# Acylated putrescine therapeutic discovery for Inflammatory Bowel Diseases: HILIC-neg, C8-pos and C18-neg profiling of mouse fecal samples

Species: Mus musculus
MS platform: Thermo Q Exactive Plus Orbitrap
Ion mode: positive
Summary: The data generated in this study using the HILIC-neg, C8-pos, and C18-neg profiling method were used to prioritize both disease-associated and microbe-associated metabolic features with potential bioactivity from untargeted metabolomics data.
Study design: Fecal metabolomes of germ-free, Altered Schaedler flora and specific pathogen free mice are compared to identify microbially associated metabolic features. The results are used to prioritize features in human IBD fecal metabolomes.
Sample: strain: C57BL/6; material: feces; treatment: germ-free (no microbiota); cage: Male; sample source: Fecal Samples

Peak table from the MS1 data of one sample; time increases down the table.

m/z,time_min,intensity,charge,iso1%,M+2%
351.253,4.03,1.0e6,-,-,-
431.202,4.03,2.8e5,-,-,-
313.143,4.03,2.4e5,1,23,-
369.227,4.03,1.8e5,-,-,-
409.219,4.04,9.2e5,1,22,-
306.204,4.04,3.8e5,1,18,-
286.238,4.04,4.2e5,1,21,-
337.075,4.05,2.3e5,-,-,-
391.245,4.05,9.0e5,1,21,-
223.064,4.05,6.5e5,-,-,-
242.284,4.05,5.9e5,1,19,-
409.342,4.05,3.5e5,-,-,-
297.082,4.05,3.5e5,1,18,-
384.311,4.05,3.4e5,-,-,-
271.190,4.05,3.4e5,1,17,-
411.283,4.05,2.9e5,2,47,-
352.256,4.05,2.4e5,-,-,-
384.394,4.05,2.0e5,1,26,-
433.296,4.05,1.8e5,2,61,-
380.277,4.05,1.6e5,-,-,-
438.319,4.06,6.3e5,1,31,-
256.227,4.06,8.5e5,-,-,-
398.326,4.06,4.1e5,1,29,-
406.293,4.06,4.1e5,-,-,-
315.195,4.06,2.6e5,-,-,-
647.509,4.06,6.0e5,1,39,-
244.227,4.06,2.0e5,-,-,-
285.225,4.07,3.5e5,-,-,-
521.348,4.07,2.0e5,2,64,-
223.096,4.07,1.9e5,-,-,-
450.357,4.07,3.6e5,1,25,-
507.377,4.07,3.0e5,-,-,-
317.115,4.07,2.1e5,-,-,-
548.325,4.07,1.9e5,1,45,-
508.383,4.07,1.7e5,-,-,-
332.279,4.08,3.3e5,1,22,-
464.358,4.08,3.0e5,1,27,-
251.200,4.08,2.4e5,-,-,-
376.306,4.08,6.1e5,1,23,-
420.332,4.08,5.4e5,1,20,-
514.223,4.09,1.6e5,1,27,-
408.308,4.10,9.6e5,1,28,-
382.280,4.10,7.1e5,2,40,-
293.209,4.10,3.8e5,1,20,-
790.552,4.10,2.5e5,1,47,-
448.319,4.10,8.0e5,2,46,-
470.332,4.10,7.7e5,-,-,-
426.306,4.10,7.1e5,2,51,-
373.766,4.10,6.3e5,2,36,-
404.292,4.10,5.3e5,2,40,-
660.340,4.10,4.0e5,1,35,-
321.149,4.10,4.0e5,1,21,-
834.578,4.10,1.7e5,1,41,-
492.345,4.10,6.6e5,2,53,-
374.326,4.10,5.0e5,1,26,-
343.131,4.10,3.3e5,-,-,-
536.371,4.10,3.1e5,2,56,-
395.779,4.10,2.8e5,2,43,-
353.268,4.11,7.8e5,1,23,-
514.358,4.11,4.6e5,2,57,-
298.347,4.11,3.6e5,1,22,-
352.321,4.11,6.6e5,1,23,-
386.326,4.11,6.4e5,-,-,-
269.247,4.11,4.2e5,1,24,-
470.834,4.11,4.1e5,-,-,-
280.263,4.11,2.8e5,1,24,-
414.321,4.11,2.5e5,-,-,-
594.327,4.11,1.9e5,1,30,-
302.269,4.12,4.2e5,-,-,-
222.183,4.12,3.6e5,1,14,-
418.291,4.12,1.8e5,2,37,-
324.251,4.12,6.8e5,1,19,-
320.256,4.13,4.1e5,1,22,-
273.185,4.13,6.4e5,1,20,-
298.274,4.13,5.1e5,-,-,-
296.258,4.13,2.2e5,-,-,-
247.169,4.14,2.3e5,-,-,-
638.390,4.14,2.9e5,1,36,-
285.242,4.14,7.3e5,1,17,-
247.227,4.14,5.3e5,1,18,-
391.301,4.14,2.6e5,-,-,-
271.227,4.14,2.6e5,-,-,-
440.303,4.15,3.5e5,-,-,-
462.317,4.15,1.9e5,2,55,-
540.437,4.15,1.6e5,1,42,-
390.298,4.16,1.1e6,-,-,-
423.358,4.16,2.1e5,1,31,-
284.295,4.16,7.6e5,1,21,-
350.305,4.16,3.5e5,-,-,-
440.805,4.16,1.8e5,-,-,-
550.369,4.17,2.4e5,2,79,-
369.262,4.17,2.1e5,-,-,-
404.246,4.18,2.3e5,1,29,-
564.394,4.18,1.9e5,-,-,-
436.303,4.18,1.7e5,-,-,-
281.209,4.18,1.7e5,-,-,-
367.332,4.19,3.1e5,1,29,-
307.188,4.19,2.6e5,1,17,-
298.237,4.19,1.8e5,-,-,-
325.321,4.19,1.7e5,1,22,-
